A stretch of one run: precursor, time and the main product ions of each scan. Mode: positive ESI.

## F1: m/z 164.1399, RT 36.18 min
#mz, Abund
77.0399, 999
100.9590, 343
106.0688, 117
107.0751, 707
117.0581, 492

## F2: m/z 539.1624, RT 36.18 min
#mz, Abund
73.0487, 208
147.0706, 278
223.0917, 279
281.0487, 371
282.0511, 947
283.0540, 999
284.0497, 591
328.9579, 377
329.9640, 352
342.0215, 239
417.0292, 351
418.0333, 554
506.1117, 532
522.1468, 491

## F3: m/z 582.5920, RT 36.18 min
#mz, Abund
281.2882, 43
281.2993, 231
282.2775, 999
299.3102, 268
537.5338, 926
537.5771, 60

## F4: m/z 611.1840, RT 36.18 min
#mz, Abund
73.0491, 115
147.0658, 102
221.0844, 298
222.0831, 180
266.9978, 314
267.9990, 332
281.0507, 270
282.0503, 300
355.0692, 582
356.0717, 999
400.9851, 179
401.9818, 231
416.0373, 104
611.1851, 844

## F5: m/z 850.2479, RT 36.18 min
#mz, Abund
267.0106, 75
281.0416, 76
297.0831, 79
326.9637, 55
341.0323, 56
355.0709, 999
371.0908, 220
429.0773, 94
429.0905, 63
445.1178, 449

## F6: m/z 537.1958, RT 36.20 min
#mz, Abund
147.0670, 218
148.0667, 135
207.0327, 96
222.0869, 85
265.0204, 133
266.0197, 103
281.0518, 763
282.0535, 999
282.2792, 168
326.9678, 220
327.9670, 285
416.0335, 325
504.1053, 414
520.1409, 212

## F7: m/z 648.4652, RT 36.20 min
#mz, Abund
147.1185, 10
348.1631, 60
648.4661, 999

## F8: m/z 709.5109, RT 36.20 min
#mz, Abund
328.0758, 88
439.2085, 136
440.2101, 612
495.2393, 144
496.2668, 433
552.3243, 285
608.3844, 360
664.4210, 125
664.4585, 999
664.4838, 42
664.4977, 42

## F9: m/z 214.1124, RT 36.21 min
#mz, Abund
82.0687, 103
128.0663, 129
150.0499, 46
169.0769, 49
170.0785, 49
179.0705, 152
196.0932, 319
197.0924, 320
198.1024, 160
211.0938, 220
212.1007, 55
214.1091, 999

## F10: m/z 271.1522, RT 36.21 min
#mz, Abund
55.0547, 50
124.0929, 75
128.1102, 153
172.0869, 44
271.1550, 999

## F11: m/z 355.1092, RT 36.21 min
#mz, Abund
73.0511, 216
167.0863, 489
200.8550, 179
250.9741, 999
279.0791, 843

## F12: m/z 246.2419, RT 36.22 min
#mz, Abund
56.0539, 65
57.0723, 82
70.0670, 73
84.0849, 238
88.0749, 20
96.0846, 21
158.0957, 54
201.0479, 415
210.0953, 94
210.1106, 63
228.1160, 262
228.1304, 98
228.2335, 196
246.2406, 999

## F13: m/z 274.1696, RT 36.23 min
#mz, Abund
57.0752, 50
70.0679, 61
77.0443, 64
88.0788, 141
106.0885, 72
128.0579, 48
171.0384, 59
173.0539, 99
183.0410, 119
201.0464, 999
219.0554, 56
230.2476, 73
256.2531, 72
256.2659, 265

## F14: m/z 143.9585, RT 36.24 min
#mz, Abund
57.0362, 56
57.9377, 999
58.9430, 192
70.0680, 55
77.0410, 266
98.0984, 277
98.9612, 294
102.0502, 141
103.0528, 117
115.0557, 343
116.0555, 124
128.0469, 149
129.0573, 94
142.0675, 137

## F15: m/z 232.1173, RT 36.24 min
#mz, Abund
70.0645, 122
70.0713, 41
214.1110, 999
214.1502, 107
232.1192, 223

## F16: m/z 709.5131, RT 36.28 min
#mz, Abund
495.2570, 62
496.2439, 218
496.2615, 999
551.3328, 66
552.3120, 593
608.3790, 968
664.4207, 144
664.4540, 866
664.4695, 144
664.4882, 650

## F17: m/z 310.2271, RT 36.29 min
#mz, Abund
59.0488, 284
81.0681, 999
95.0850, 722

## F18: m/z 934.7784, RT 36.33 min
#mz, Abund
374.7388, 58
599.4928, 293
600.4874, 285
600.5410, 49
618.5016, 50
618.5419, 75
880.7032, 182
880.7576, 999
898.7480, 60
898.7745, 90

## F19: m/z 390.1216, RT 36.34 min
#mz, Abund
73.0495, 168
75.0414, 47
80.9531, 49
224.9324, 82
250.9511, 130
250.9723, 751
251.9626, 260
268.9928, 872
283.0370, 163
357.0683, 999
357.0899, 160
373.1122, 663

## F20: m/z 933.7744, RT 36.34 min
#mz, Abund
337.2793, 46
599.4957, 191
599.5292, 113
617.5143, 83
861.7145, 59
879.6966, 137
879.7466, 999
897.7655, 60
933.7646, 148
933.7867, 48

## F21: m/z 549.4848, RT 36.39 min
#mz, Abund
80.9513, 999

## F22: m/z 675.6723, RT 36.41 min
#mz, Abund
111.0747, 117
135.1257, 259
303.3022, 194
321.3034, 250
321.3313, 449
338.3463, 999

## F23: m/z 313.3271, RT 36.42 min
#mz, Abund
57.0752, 15
71.0909, 11
80.9515, 89
88.0781, 25
91.0551, 47
102.0915, 13
159.1576, 25
183.1703, 36
245.0877, 10
257.2518, 11
295.2291, 45
313.3293, 999

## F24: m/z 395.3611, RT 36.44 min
#mz, Abund
55.0616, 42
89.0619, 162
97.1024, 169
133.9825, 132
196.1290, 240
253.2356, 364
360.3228, 434
377.3443, 999

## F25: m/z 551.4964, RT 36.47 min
#mz, Abund
135.1120, 54
291.2208, 158
321.2040, 166
379.2484, 999
477.3403, 202
505.4034, 52
551.4968, 353

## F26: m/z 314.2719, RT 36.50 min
#mz, Abund
58.0731, 76
80.9463, 325
81.0701, 45
107.0720, 130
191.0026, 104
198.8671, 71
207.0368, 144
209.1138, 145
231.1394, 114
248.9998, 198
265.0314, 123
269.1263, 82
272.1554, 62
281.0528, 999

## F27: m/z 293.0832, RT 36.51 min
#mz, Abund
65.0467, 130
91.0571, 999
149.0205, 49
149.0274, 147
183.0384, 109
201.0418, 370

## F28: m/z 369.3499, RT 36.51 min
#mz, Abund
60.0852, 944
95.0872, 238
105.0691, 999
147.1127, 591

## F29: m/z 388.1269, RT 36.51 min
#mz, Abund
73.0485, 215
248.9924, 85
250.9591, 150
250.9731, 206
265.0180, 255
266.9997, 999
281.0514, 159
355.0421, 77
355.0702, 644
355.0965, 60
371.0919, 174

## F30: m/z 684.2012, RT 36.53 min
#mz, Abund
147.0648, 128
207.0342, 114
221.0829, 190
266.9944, 164
281.0511, 163
295.1144, 63
324.9863, 104
341.0177, 475
341.0373, 106
355.0715, 281
400.9792, 116
429.0899, 864
475.0207, 99
684.1998, 999

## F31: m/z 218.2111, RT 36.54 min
#mz, Abund
70.0701, 63
84.0831, 297
128.1038, 42
156.1003, 238
182.1156, 71
200.1283, 999
218.2124, 44

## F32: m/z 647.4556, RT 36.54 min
#mz, Abund
147.1177, 39
235.0390, 12
235.0515, 18
291.1231, 110
347.1618, 90
441.2845, 34
441.3119, 51
647.4630, 999

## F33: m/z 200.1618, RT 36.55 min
#mz, Abund
55.0562, 114
70.0702, 172
81.0344, 92
84.0834, 726
95.0898, 50
126.0894, 999
144.0747, 123
156.0979, 385
182.1139, 693

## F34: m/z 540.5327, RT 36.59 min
#mz, Abund
274.2732, 84
283.2463, 38
284.2900, 105
311.2917, 299
540.5323, 999

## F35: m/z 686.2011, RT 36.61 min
#mz, Abund
207.0326, 433
222.0863, 538
267.0028, 786
268.9781, 263
341.0227, 926
343.0060, 520
343.0276, 959
355.0727, 529
357.0683, 758
429.0887, 664
430.1047, 250
431.0592, 250
431.0757, 500
431.0912, 999

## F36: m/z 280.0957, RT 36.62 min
#mz, Abund
51.0224, 58
65.0407, 57
66.0443, 49
77.0411, 100
94.0324, 106
121.0273, 72
122.0342, 48
149.0240, 999
150.0260, 896
172.0378, 100
174.0568, 187
201.0483, 354
202.0513, 531

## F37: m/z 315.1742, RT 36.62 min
#mz, Abund
80.9502, 148
82.9457, 96
208.0262, 34
315.1778, 999

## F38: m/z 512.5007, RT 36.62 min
#mz, Abund
89.0524, 15
256.2699, 177
283.2590, 239
510.8823, 71
512.4957, 999

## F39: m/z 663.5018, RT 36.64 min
#mz, Abund
136.0623, 174
136.0704, 58
137.0685, 39
327.0759, 40
383.1388, 54
439.2012, 23
439.2136, 174
495.2574, 321
495.2854, 111
551.3242, 130
607.3748, 82
607.3980, 219
663.5010, 999

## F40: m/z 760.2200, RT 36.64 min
#mz, Abund
73.0487, 203
223.0905, 177
281.0435, 348
283.0384, 299
283.0491, 698
417.0514, 121
429.0991, 246
505.0676, 999

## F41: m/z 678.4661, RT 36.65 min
#mz, Abund
506.3542, 999

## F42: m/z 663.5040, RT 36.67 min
#mz, Abund
136.0598, 196
136.0747, 89
137.0537, 59
137.0636, 10
327.0811, 31
439.1881, 35
439.2040, 44
495.2375, 28
495.2585, 28
495.2823, 113
551.3145, 20
551.3414, 139
607.3777, 104
663.5037, 999

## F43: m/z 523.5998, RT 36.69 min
#mz, Abund
271.3119, 44
298.3438, 46
441.7945, 56
523.5998, 999

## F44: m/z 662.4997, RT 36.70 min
#mz, Abund
136.0612, 999
283.2627, 46

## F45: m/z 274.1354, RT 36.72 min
#mz, Abund
57.0733, 77
70.0683, 57
77.0416, 84
88.0788, 95
106.0892, 68
128.0613, 41
133.0148, 65
173.0535, 141
201.0468, 999
256.2588, 313
274.1341, 178

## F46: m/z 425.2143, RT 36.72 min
#mz, Abund
365.1865, 999
365.2121, 666

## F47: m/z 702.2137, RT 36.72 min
#mz, Abund
73.0486, 150
223.0622, 145
266.9977, 740
281.0481, 626
297.0703, 156
341.0164, 647
355.0674, 999
371.0979, 570
371.1142, 115
429.0866, 400
429.1043, 263
445.1232, 472
667.1716, 94
667.4833, 125

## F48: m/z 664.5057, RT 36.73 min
#mz, Abund
136.0512, 152
136.0624, 151
384.1485, 57
495.2648, 451
496.2562, 193
608.3795, 999

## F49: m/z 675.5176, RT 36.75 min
#mz, Abund
675.3619, 33
675.4427, 100
675.4677, 167
675.5192, 999
675.5536, 267

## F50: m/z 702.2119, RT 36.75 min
#mz, Abund
73.0492, 341
147.0629, 143
223.0535, 353
265.0172, 144
266.9957, 579
267.0197, 145
281.0508, 470
341.0118, 573
355.0563, 501
355.0713, 999
371.0894, 768
371.1149, 455
429.0854, 765
445.0843, 249

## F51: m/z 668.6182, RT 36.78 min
#mz, Abund
256.8146, 16
283.2673, 295
311.2939, 341
311.3120, 43
668.6088, 999

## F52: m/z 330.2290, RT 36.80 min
#mz, Abund
98.9863, 187
165.1127, 242
312.3365, 999

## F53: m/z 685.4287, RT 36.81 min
#mz, Abund
207.0349, 160
221.0833, 217
266.9996, 196
281.0536, 216
341.0167, 426
341.0388, 95
342.0188, 999
355.0847, 97
356.0705, 388
401.9879, 172
429.0826, 568
430.0769, 335
430.0974, 675
685.4348, 830

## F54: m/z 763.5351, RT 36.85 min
#mz, Abund
196.8588, 142
591.3574, 741
591.3865, 494
604.5832, 999

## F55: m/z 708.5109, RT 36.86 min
#mz, Abund
327.0739, 76
383.1357, 81
439.2069, 253
495.2662, 640
551.3222, 479
607.3831, 553
663.4529, 999
708.5106, 518

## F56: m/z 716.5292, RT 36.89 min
#mz, Abund
227.1261, 999
251.1455, 54
256.8188, 219
397.1981, 340
397.2257, 929
415.2170, 139
415.2302, 393
415.2422, 540
511.3933, 618
511.4210, 77
681.4412, 89
681.4634, 277
681.4889, 731
681.5139, 138

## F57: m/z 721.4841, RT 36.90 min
#mz, Abund
171.1061, 10
533.3748, 60
533.4053, 34
565.3192, 17
675.4733, 19
721.4933, 999

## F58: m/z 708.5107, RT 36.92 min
#mz, Abund
327.0756, 60
383.1404, 153
439.2048, 280
495.2680, 605
551.3321, 435
607.3854, 470
663.4516, 999
708.5093, 470

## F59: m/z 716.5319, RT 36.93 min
#mz, Abund
227.1267, 624
397.2331, 330
415.2422, 675
511.3874, 999
716.5241, 296

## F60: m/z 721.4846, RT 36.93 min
#mz, Abund
437.2201, 57
663.4435, 35
721.4847, 999

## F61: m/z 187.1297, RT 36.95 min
#mz, Abund
59.9328, 999
60.9405, 293
77.9400, 44
86.9420, 280
100.9564, 754
116.9527, 108
128.9637, 57

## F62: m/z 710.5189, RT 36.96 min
#mz, Abund
328.0773, 68
385.1569, 55
441.1974, 118
441.2234, 69
495.2687, 65
496.2626, 282
497.2670, 271
552.3313, 177
552.3447, 96
553.3373, 250
609.3950, 300
664.4602, 107
665.4565, 999
710.5180, 429

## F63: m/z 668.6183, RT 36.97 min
#mz, Abund
57.0724, 26
283.2621, 526
311.2910, 437
668.6093, 999

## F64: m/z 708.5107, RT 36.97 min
#mz, Abund
327.0790, 65
383.1400, 179
439.1992, 323
495.2626, 755
551.3210, 493
607.3868, 486
663.4520, 999
708.5032, 549

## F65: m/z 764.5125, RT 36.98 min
#mz, Abund
101.0752, 192
102.1280, 999
495.2430, 169
718.5427, 102

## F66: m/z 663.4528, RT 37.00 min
#mz, Abund
327.0834, 193
383.1375, 245
439.2034, 512
495.2646, 999
551.3162, 339
551.3395, 279
607.3853, 670
663.4464, 774

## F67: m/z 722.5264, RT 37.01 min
#mz, Abund
59.0575, 217
60.0879, 73
256.8075, 302
495.2583, 419
495.2787, 628
551.3193, 221
663.4385, 751
705.4839, 999

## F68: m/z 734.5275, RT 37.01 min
#mz, Abund
72.0834, 252
80.9443, 16
283.2601, 118
734.5367, 999

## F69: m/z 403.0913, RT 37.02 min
#mz, Abund
129.0130, 253
129.0182, 999
138.9927, 175
139.0052, 88
185.0784, 818
240.0811, 115
295.0842, 255
313.1028, 407
385.0620, 437
385.0917, 743

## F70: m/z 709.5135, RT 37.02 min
#mz, Abund
383.1357, 87
384.1414, 62
439.1998, 126
440.2054, 158
495.2611, 240
496.2660, 439
551.3277, 109
552.3237, 371
607.3810, 63
608.3950, 523
663.4509, 72
664.4065, 58
664.4524, 999
709.5151, 582

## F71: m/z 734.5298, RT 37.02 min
#mz, Abund
72.0838, 689
256.8066, 72
496.2674, 200
734.5341, 999

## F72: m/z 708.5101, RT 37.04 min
#mz, Abund
327.0819, 72
383.1426, 149
439.2008, 269
495.2669, 687
551.3262, 516
607.3925, 570
663.4526, 999
708.5070, 469

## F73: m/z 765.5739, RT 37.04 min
#mz, Abund
101.0675, 128
102.1272, 844
103.1331, 41
374.7361, 111
593.3616, 95
606.5643, 141
664.4293, 76
765.5812, 999

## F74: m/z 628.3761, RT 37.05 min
#mz, Abund
89.0592, 78
136.0379, 290
225.1187, 248
404.1136, 999
516.2360, 376

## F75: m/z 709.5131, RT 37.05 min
#mz, Abund
383.1370, 68
384.1434, 45
439.2038, 112
440.2058, 180
495.2712, 260
496.2697, 500
551.3148, 68
551.3354, 59
552.3301, 358
607.3881, 90
608.3927, 551
663.4505, 48
664.4549, 999

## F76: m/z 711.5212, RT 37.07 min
#mz, Abund
441.2047, 140
496.2645, 223
497.2603, 261
498.2629, 330
553.3143, 504
554.3186, 135
554.3434, 336
609.4009, 176
610.3886, 508
665.4598, 589
666.4445, 511
666.4713, 999
666.4926, 372
711.5265, 590

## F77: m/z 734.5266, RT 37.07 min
#mz, Abund
72.0839, 999
256.8194, 191
283.2652, 268

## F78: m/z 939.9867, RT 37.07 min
#mz, Abund
939.7436, 543
939.7698, 92
939.7957, 46
939.9506, 791
940.0035, 999
940.0510, 92

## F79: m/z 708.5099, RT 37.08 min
#mz, Abund
327.0777, 100
383.1408, 155
439.2028, 384
495.2653, 850
551.3300, 647
607.3917, 622
663.4528, 999
708.5112, 564

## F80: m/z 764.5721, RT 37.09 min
#mz, Abund
101.0675, 54
101.0768, 81
102.1284, 999
495.2729, 180
550.5963, 126
551.3383, 126
663.4650, 277
764.5687, 818

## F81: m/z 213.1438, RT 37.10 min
#mz, Abund
77.0388, 87
131.0565, 91
145.0682, 72
157.0594, 99
169.0705, 129
179.0502, 80
184.0799, 81
194.0673, 332
194.0817, 55
195.0871, 249
196.0859, 999
197.0981, 736
211.0946, 519

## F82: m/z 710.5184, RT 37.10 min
#mz, Abund
440.2061, 176
441.2043, 165
495.2697, 145
496.2633, 333
497.2678, 551
552.3296, 215
553.3087, 90
553.3380, 283
608.3831, 152
609.3918, 434
664.4448, 185
665.4359, 433
665.4633, 999
710.5142, 886

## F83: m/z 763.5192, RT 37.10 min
#mz, Abund
59.0657, 66
101.0730, 999
562.4169, 204
695.5550, 453
717.5330, 230
727.5040, 116
763.5125, 593

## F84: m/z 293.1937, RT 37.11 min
#mz, Abund
91.0557, 999
149.0244, 239
201.0512, 384

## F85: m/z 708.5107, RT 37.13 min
#mz, Abund
327.0769, 85
383.1406, 154
439.2036, 317
495.2661, 781
551.3284, 555
607.3929, 670
663.4515, 999
708.5112, 360

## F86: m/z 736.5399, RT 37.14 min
#mz, Abund
74.0984, 170
256.8212, 58
327.0684, 163
439.1970, 75
495.2679, 280
552.7254, 42
663.4399, 70
663.4810, 278
736.5303, 999

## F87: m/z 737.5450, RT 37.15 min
#mz, Abund
74.1005, 53
664.4647, 158
737.5463, 999

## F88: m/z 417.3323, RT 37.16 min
#mz, Abund
57.0724, 63
119.0862, 91
385.0783, 164
399.1230, 999
399.3373, 167

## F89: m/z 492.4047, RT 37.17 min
#mz, Abund
102.1316, 142
133.1008, 40
159.1044, 44
363.1782, 999
407.3270, 71

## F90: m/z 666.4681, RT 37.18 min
#mz, Abund
147.1109, 218
196.8685, 252
383.1398, 264
440.2212, 472
441.1979, 241
441.2181, 283
442.2061, 581
496.2643, 701
497.2649, 702
498.2916, 467
552.3309, 317
553.3602, 270
609.3997, 999
648.6390, 344

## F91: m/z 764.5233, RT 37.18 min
#mz, Abund
59.0619, 70
101.0737, 177
102.1288, 999
495.2636, 242
551.3239, 184
592.3813, 48
663.4355, 101
663.4565, 101
764.5244, 379

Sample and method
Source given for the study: vinegar
MS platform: Agilent 5977B,  TripleTOF5600
This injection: material: commercial vinegar
Dataset: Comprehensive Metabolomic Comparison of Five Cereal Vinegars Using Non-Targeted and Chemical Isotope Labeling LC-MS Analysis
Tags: GC-MS, LC-MS
MassIVE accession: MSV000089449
